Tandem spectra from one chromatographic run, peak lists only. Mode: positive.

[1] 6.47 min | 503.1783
69.0304 9
85.0302 12
137.0592 100
138.0611 15
161.0579 19
175.0762 49
187.0742 10
199.0734 14
279.0988 19
291.0972 11
311.1323 62
312.1267 14
323.1281 31
324.1355 19

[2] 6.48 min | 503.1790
85.0301 26
127.0369 10
137.0606 100
145.0514 11
161.0591 20
163.0746 18
175.0760 63
199.0723 18
251.1015 9
279.1000 21
291.0976 18
311.1227 43
323.1300 29
324.1269 12

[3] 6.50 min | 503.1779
85.0265 17
127.0383 9
137.0600 100
138.0640 9
145.0500 12
161.0578 18
163.0751 11
175.0764 54
199.0777 14
279.0996 25
291.0987 15
311.1265 46
312.1267 11
323.1295 31

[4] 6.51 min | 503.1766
85.0281 23
137.0594 100
138.0632 9
145.0492 9
161.0570 25
163.0774 10
175.0754 58
176.0765 12
199.0747 13
251.1059 11
279.0981 22
291.1007 13
311.1303 35
323.1258 31

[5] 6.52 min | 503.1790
85.0284 19
127.0380 11
137.0598 100
161.0588 17
163.0749 14
175.0769 59
199.0739 15
251.1047 12
279.1060 21
291.1044 16
292.1098 12
311.1298 46
312.1272 12
323.1282 26

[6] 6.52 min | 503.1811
69.0308 10
85.0289 18
137.0596 100
138.0629 12
161.0589 19
163.0757 10
175.0749 59
187.0740 10
199.0744 17
279.0975 13
291.1008 11
311.1290 41
312.1255 14
323.1288 23

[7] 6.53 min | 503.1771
85.0276 22
137.0591 100
161.0560 14
163.0744 16
175.0764 57
176.0819 14
199.0753 10
251.1059 9
279.0983 20
291.1030 21
292.0996 11
311.1281 32
323.1269 27
324.1289 12

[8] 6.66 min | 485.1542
71.0498 30
85.0275 37
127.0392 5
129.0542 20
145.0298 7
177.0536 100
178.0615 6
179.0739 7
339.1124 15

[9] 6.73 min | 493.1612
177.0547 100
178.0564 13
195.0692 7
199.1659 4
339.1057 26

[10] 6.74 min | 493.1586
127.0468 4
177.0545 100
178.0594 11
195.0692 4
339.1053 26
340.0947 5
340.1317 8
340.1965 3
348.0763 4

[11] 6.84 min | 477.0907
73.0397 6
86.0957 10
132.0995 8
163.0314 7
177.0675 5
301.0680 100
302.0793 24
315.1944 7
331.1935 5
394.3749 4

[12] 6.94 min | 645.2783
215.0670 3
287.1267 3
304.8170 4
305.1371 100
305.2683 3
306.1408 23
323.1497 17
497.0949 4

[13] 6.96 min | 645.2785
89.1000 3
287.1273 4
288.1339 3
305.1391 100
305.2572 3
306.1416 18
306.2430 3
323.1476 23
324.1563 3

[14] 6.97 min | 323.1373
81.0692 38
145.0649 34
157.0662 35
177.0547 29
183.0799 35
189.0532 23
199.1099 28
201.0537 36
225.1258 58
243.1002 21
251.1077 32
269.1159 100
270.1191 22
305.1379 64

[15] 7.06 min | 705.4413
147.0847 5
269.2004 6
289.2099 10
299.1995 35
300.1920 7
317.2120 100
318.2201 14
335.1432 6
367.1260 5
597.3820 6
615.4143 11
616.4038 11
634.4319 8

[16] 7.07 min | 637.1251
177.0570 9
178.0572 3
285.0794 100
285.1856 7
286.0759 19
287.0819 4
339.1024 6
461.1076 15
462.1613 4
619.1148 3

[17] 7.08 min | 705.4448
269.1924 7
272.2430 5
289.2132 12
299.1969 32
299.2389 10
300.2014 9
317.2113 100
317.3236 5
318.2106 26
319.1841 5
457.2557 5
597.3820 5
615.4148 17
616.4130 6

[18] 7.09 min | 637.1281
159.0424 2
177.0492 4
285.0757 100
286.0796 15
287.0779 3
323.1169 2
461.1132 10
462.1062 3
637.1321 23

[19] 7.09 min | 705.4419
269.1872 8
281.1775 5
287.1933 8
289.2153 11
299.1985 34
300.2022 9
317.2115 100
318.2101 12
319.2211 4
579.3957 6
597.4010 7
615.4033 14
616.4171 12
633.4240 6

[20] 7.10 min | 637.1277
177.0524 4
285.0760 100
286.0802 15
461.1081 10

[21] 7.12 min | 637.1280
177.0509 2
285.0756 100
286.0792 13
461.1033 10
462.1122 3

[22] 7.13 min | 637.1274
285.0753 100
286.0777 16
461.1102 9

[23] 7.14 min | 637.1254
285.0757 100
286.0777 17
461.1090 12
462.1047 2

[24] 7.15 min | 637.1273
285.0754 100
286.0779 18
287.0814 2
461.1081 9
462.1169 4

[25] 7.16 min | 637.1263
285.0755 100
286.0802 13
287.0833 2
461.1070 8
462.1146 2

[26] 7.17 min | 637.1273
285.0756 100
286.0781 14
287.0787 3
461.1031 8
462.1142 2
637.1346 26

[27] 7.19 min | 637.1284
285.0753 100
286.0803 16
287.0774 2
461.1092 9

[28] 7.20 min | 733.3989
313.1870 3
313.2718 3
331.1894 100
331.3165 3
332.1925 21
349.2002 53
349.3123 4
349.4019 3
350.2025 14
351.2077 3
557.4756 3
627.0395 3

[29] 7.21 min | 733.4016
313.1770 3
331.1914 100
332.1966 15
333.1985 4
349.1999 70
350.2066 15
350.2750 4
351.2014 3
367.2142 3
368.2248 2

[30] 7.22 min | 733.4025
313.1810 3
331.1905 100
332.1939 16
333.2083 2
349.1995 61
350.2021 15
351.2076 2

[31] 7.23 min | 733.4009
313.1743 4
331.1902 100
332.1925 20
333.1990 3
349.2009 65
350.2065 12
367.2076 3

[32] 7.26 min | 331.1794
159.0791 46
171.0821 43
199.1113 44
201.1241 33
213.1265 100
227.1051 23
227.1428 33
229.1246 25
245.1174 24
255.1373 40
257.1173 65
269.1907 28
271.1317 62
313.1750 36

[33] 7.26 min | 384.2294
229.1200 7
231.1046 9
241.1202 8
255.1422 10
257.1191 18
269.1887 15
270.1987 10
271.1318 17
313.1786 54
314.1867 12
331.1896 100
332.1945 28
349.1976 50
350.2029 18

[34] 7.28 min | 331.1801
145.0639 49
159.0805 57
171.0802 50
185.0975 37
187.0759 38
199.1105 47
201.1261 52
213.1291 100
227.1425 36
245.1155 28
255.1384 52
257.1181 66
269.1892 41
271.1327 57

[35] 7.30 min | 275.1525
121.0646 8
147.0817 16
159.0786 11
171.0806 8
173.0961 12
185.1053 7
197.1003 6
201.0862 12
215.1196 9
227.1455 8
229.1148 5
239.1427 8
257.1522 100
258.1614 23

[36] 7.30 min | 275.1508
147.0810 9
159.0800 13
160.0821 9
161.0965 9
171.0789 22
173.0909 10
185.0949 8
187.1081 8
201.1035 9
213.1281 9
215.1082 22
229.1212 10
257.1546 100
258.1587 18

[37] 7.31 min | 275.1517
147.0788 8
159.0881 9
171.0802 11
172.0813 6
173.0948 13
189.0885 8
198.1054 8
201.0929 14
211.1077 7
215.1460 8
229.1635 6
239.1434 7
257.1527 100
258.1541 17

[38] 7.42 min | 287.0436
95.0144 65
109.0965 69
119.0451 100
123.0031 75
161.1015 68
169.0098 61
171.1217 82
175.1086 98
215.0745 60
271.1342 82

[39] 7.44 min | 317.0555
69.0700 56
121.0834 36
131.0811 36
147.0802 45
159.0765 76
161.1021 38
171.0796 51
173.1013 61
185.0923 100
213.1288 42
213.1621 41
215.1394 55
302.0458 74
315.2316 37

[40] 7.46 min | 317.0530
127.1096 19
147.0824 32
147.1129 19
159.0814 28
161.0900 36
171.0852 20
173.0981 26
201.1289 23
210.1057 21
213.1241 25
229.1898 21
302.0392 100
303.0446 22
315.1874 21

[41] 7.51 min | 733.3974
313.1812 4
331.1909 100
332.1943 18
333.1917 2
349.1986 58
350.2022 11

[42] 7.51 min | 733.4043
313.1811 8
331.1900 100
332.1945 20
333.1966 2
349.2008 49
350.2022 12
367.2171 3

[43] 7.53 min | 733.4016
313.1799 5
314.1805 2
331.1910 100
332.1957 17
333.1976 4
349.2007 55
350.2093 9

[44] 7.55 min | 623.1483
285.0754 100
286.0888 13
461.1019 15
462.1125 6
605.4219 6

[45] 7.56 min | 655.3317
269.1891 3
271.1315 10
289.1389 10
289.2852 4
313.1782 14
331.1908 100
332.1952 24
349.2018 42
350.2071 15
351.2056 5

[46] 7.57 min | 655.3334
271.1287 10
289.1366 5
289.1854 6
313.1736 15
331.1904 100
332.1929 27
349.1976 49
350.1965 22

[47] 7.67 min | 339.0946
69.0318 4
97.0260 9
118.0478 4
127.0385 4
145.0268 43
146.0322 5
177.0550 100
178.0542 22
178.0925 6
195.0463 4
243.0482 4

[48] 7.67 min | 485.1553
71.0505 30
85.0294 24
129.0570 20
137.0654 6
145.0288 5
177.0536 100
178.0579 9
271.1490 9
339.1187 14
340.1401 7

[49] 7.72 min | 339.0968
63.0476 5
69.0409 6
78.0526 6
97.0290 7
109.1073 5
145.0267 20
146.0290 7
177.0537 100
178.0754 10
180.0763 5
223.1975 4

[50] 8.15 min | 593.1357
285.0768 100
286.0771 17
287.0819 3
461.1105 6

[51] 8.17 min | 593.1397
285.0757 100
286.0778 17
461.1118 9
462.1058 3

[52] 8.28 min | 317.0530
274.0524 7
275.0349 5
302.0418 100
303.0470 16

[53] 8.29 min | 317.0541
168.0063 2
285.0905 3
302.0420 100
303.0485 17
304.0610 3

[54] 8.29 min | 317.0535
168.0036 3
299.0492 4
302.0414 100
303.0431 16
304.0476 5

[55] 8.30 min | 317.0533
168.0038 4
302.0427 100
303.0440 17
304.0439 3

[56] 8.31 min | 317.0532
168.0079 5
302.0421 100
303.0450 21
304.0523 3

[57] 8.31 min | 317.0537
168.0033 4
302.0430 100
303.0449 21

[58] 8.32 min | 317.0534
168.0030 3
302.0413 100
303.0462 13
304.0497 2

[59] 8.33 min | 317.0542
168.0037 4
302.0424 100
303.0455 15

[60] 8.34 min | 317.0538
168.0025 2
302.0414 100
303.0440 16
304.0434 2

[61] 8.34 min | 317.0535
168.0026 3
302.0418 100
303.0445 14

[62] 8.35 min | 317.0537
168.0046 4
302.0427 100
303.0461 17
304.0471 4

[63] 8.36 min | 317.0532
168.0037 3
302.0415 100
303.0457 14

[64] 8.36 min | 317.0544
168.0054 3
302.0416 100
303.0439 15

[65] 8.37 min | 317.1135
168.0079 2
302.0427 100
303.0464 14
304.0456 2

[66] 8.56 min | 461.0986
93.0787 3
233.0707 3
241.2002 3
285.0744 100
286.0775 27
287.0769 10
303.1339 4

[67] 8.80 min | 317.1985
109.1006 16
157.0650 16
159.0802 25
171.0800 47
185.0957 21
189.0889 11
197.0959 14
198.1006 13
199.1109 14
213.1270 100
214.1300 21
225.1273 87
226.1274 14
281.1915 16

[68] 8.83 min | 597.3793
281.1828 7
297.1857 7
299.1984 100
299.3267 3
300.2057 20
301.2029 5
311.2021 10
313.2003 4
495.7369 3
541.3336 17
542.2985 3
542.3925 3
543.3753 3
597.3831 7

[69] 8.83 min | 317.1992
69.0710 9
157.0641 18
159.0813 13
171.0804 47
185.0947 9
189.0902 10
199.1112 13
213.1279 100
214.1302 16
225.1273 63
226.1310 11
239.1429 9
269.1883 11
281.1891 18

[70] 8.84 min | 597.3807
281.1916 5
297.1847 5
297.2295 2
299.2014 100
300.2065 22
301.2173 3
311.1966 10
313.2174 3
541.3351 14
542.3436 5
579.4047 2

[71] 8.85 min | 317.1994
145.0643 12
157.0667 11
159.0809 17
171.0803 44
185.0954 17
187.1118 10
199.1108 16
213.1263 100
214.1304 20
225.1270 71
226.1325 10
239.1420 14
269.1887 10
281.1888 18

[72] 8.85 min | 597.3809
281.1895 6
282.1889 2
297.1829 7
299.1997 100
300.2059 18
311.1984 6
313.2168 6
541.3326 15
542.3328 8

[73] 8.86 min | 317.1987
145.0639 11
157.0634 14
159.0813 13
171.0802 50
185.0956 16
187.1110 12
199.1110 16
213.1270 100
214.1299 17
225.1281 76
226.1293 15
239.1433 13
269.1906 12
281.1889 19

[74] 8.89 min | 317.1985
109.1003 12
145.0641 10
157.0622 14
159.0788 14
171.0804 47
185.0927 14
199.1102 14
213.1274 100
214.1301 17
225.1274 78
226.1303 16
231.1374 9
239.1418 12
281.1884 19

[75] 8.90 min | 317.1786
69.0695 13
145.0642 10
159.0790 13
171.0797 46
185.1001 12
199.1106 13
211.1140 11
213.1275 100
214.1272 17
225.1261 69
226.1259 10
239.1407 12
269.1870 10
281.1892 15

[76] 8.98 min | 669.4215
109.0981 5
261.1469 7
269.1943 5
281.1888 20
282.1968 6
299.2014 100
300.2027 25
300.2509 9
317.2111 65
318.2116 11
541.3358 5
579.3822 6
597.3878 38
598.3868 15

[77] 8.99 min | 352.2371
161.0989 12
189.0840 11
199.1034 13
211.1111 12
213.1259 21
215.1336 11
225.1281 29
226.1320 15
239.1393 28
253.1583 25
261.1491 10
281.1898 100
282.1948 14
299.2107 13

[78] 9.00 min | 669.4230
109.1007 4
261.1437 5
269.1879 7
281.1901 20
282.1895 5
299.1992 100
300.2045 22
317.2101 57
318.2174 15
541.3245 6
579.3881 4
597.3897 28
598.3936 10
615.4026 8

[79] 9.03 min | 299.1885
145.0665 10
171.0790 13
197.0934 15
197.1266 11
199.1075 11
211.1098 15
213.1316 9
225.1273 54
226.1365 15
239.1417 41
252.1525 10
253.1532 18
281.1896 100
282.1930 18

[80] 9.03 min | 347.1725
183.0830 17
211.0743 17
215.0707 20
229.0852 40
230.0912 20
239.1073 17
248.1052 28
255.1020 15
257.1133 28
269.1202 21
287.1277 100
288.1277 11
311.1624 27
329.1730 29

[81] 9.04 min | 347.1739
183.0766 19
215.0666 19
229.0854 52
230.0900 20
239.1013 21
247.0955 23
248.1019 23
255.0972 20
257.1175 24
287.1283 100
288.1289 24
311.1616 32
312.1726 16
329.1703 47

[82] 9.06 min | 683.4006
261.1437 9
275.1230 13
281.1911 25
282.1887 8
299.2002 100
300.2072 23
313.1835 14
317.2118 59
329.1732 9
331.1911 42
332.1907 11
347.1843 15
593.3651 9
611.3691 14

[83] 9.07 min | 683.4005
203.0680 8
269.1886 9
275.1266 14
281.1889 29
299.1992 100
300.2042 23
313.1767 17
317.2100 50
318.2145 8
331.1914 48
332.2017 10
347.1845 6
575.3823 6
611.3724 15

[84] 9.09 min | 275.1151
143.0830 13
157.0667 46
169.0967 12
171.0812 100
183.1131 19
185.0932 30
198.1046 18
201.0518 24
211.1099 28
213.1273 52
215.0751 19
239.1065 85
240.1135 15
257.1129 17

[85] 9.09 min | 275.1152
143.0821 15
157.0635 37
158.0763 13
171.0792 100
172.0816 21
185.0966 19
193.0991 13
198.1028 22
201.0519 16
211.1123 25
213.1250 53
215.0653 30
239.1050 82
257.1172 17

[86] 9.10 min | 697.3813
109.1016 2
123.1140 5
189.0556 6
191.0698 3
203.0703 13
243.0996 2
257.1164 10
275.1285 24
276.1314 4
313.1794 30
314.1827 5
331.1894 100
332.1926 19
333.1933 3

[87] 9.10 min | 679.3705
123.1145 3
189.0560 5
201.0542 3
203.0701 11
215.0668 3
217.0862 2
257.1173 9
275.1284 87
276.1310 18
285.1457 3
313.1788 53
314.1830 12
331.1898 100
332.1926 22

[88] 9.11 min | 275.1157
157.0646 32
158.0726 10
171.0795 100
172.0822 14
185.0996 17
197.0896 9
198.1019 11
201.0545 12
211.1110 26
213.1248 48
215.0721 18
239.1076 70
240.1127 13
257.1138 17

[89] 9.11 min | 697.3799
123.1158 4
189.0545 5
203.0682 10
215.0718 4
217.0884 2
243.0997 3
257.1169 11
275.1266 25
276.1338 4
285.1497 2
313.1800 30
314.1838 6
331.1897 100
332.1915 21

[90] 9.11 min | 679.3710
123.1165 2
189.0542 3
203.0708 9
243.0980 3
257.1162 8
275.1278 79
276.1294 13
313.1781 51
314.1837 10
331.1891 100
332.1934 17
333.1963 4

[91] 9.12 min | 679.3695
123.1154 4
189.0563 4
201.0527 3
203.0702 10
215.0699 3
217.0829 3
257.1161 9
269.1871 3
275.1270 88
276.1305 13
313.1793 41
314.1805 10
331.1895 100
332.1941 17

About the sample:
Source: Eremophila scoparia
Instrument: micrOTOF-Q II
Sample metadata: material: leaf extract; phylogenetic clade: h14; setting: eremean
Dataset: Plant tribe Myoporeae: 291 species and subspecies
